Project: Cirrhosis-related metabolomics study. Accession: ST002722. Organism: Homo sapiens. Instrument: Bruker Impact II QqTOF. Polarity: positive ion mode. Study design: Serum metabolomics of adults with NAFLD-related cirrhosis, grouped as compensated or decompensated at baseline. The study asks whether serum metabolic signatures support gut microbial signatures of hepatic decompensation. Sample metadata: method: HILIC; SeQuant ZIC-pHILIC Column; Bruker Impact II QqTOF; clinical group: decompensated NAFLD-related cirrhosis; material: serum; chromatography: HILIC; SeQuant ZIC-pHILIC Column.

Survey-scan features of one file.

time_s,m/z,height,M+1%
1722,663.451,4.4e2,-
1723,79.075,7.8e2,-
1724,663.459,5.6e2,-
1724,268.016,5.2e2,-
1728,432.240,7.9e2,-
1728,90.055,6.3e2,-
1729,313.143,6.4e2,-
1730,450.324,5.6e2,-
1730,149.024,6.5e2,-
1730,79.075,6.3e2,-
1730,166.967,7.1e2,-
1730,122.097,6.0e2,-
1730,146.082,3.9e2,-
1731,387.940,7.1e2,-
1733,387.942,7.9e2,-
1733,122.082,7.5e2,-
1733,186.953,7.0e2,-
1734,409.924,5.3e2,-
1736,585.270,4.7e2,-
1737,450.321,6.0e2,-
1739,117.102,4.3e2,-
1740,297.279,5.8e2,-
1740,122.081,7.2e2,-
1742,428.277,4.5e2,-
1746,294.951,9.2e2,-
1747,200.165,5.5e2,-
1747,104.071,6.1e2,-
1747,126.056,5.9e2,-
1748,374.153,4.6e2,-
1749,332.141,6.3e2,-
1750,144.103,4.4e2,-
1750,311.203,8.2e2,-
1751,107.967,6.4e2,-
1751,128.072,6.5e2,-
1751,359.316,4.9e2,-
1754,250.176,3.8e2,-
1754,130.087,5.5e2,-
1755,450.323,9.3e2,-
1756,432.238,9.2e2,-
1756,313.144,7.8e2,-
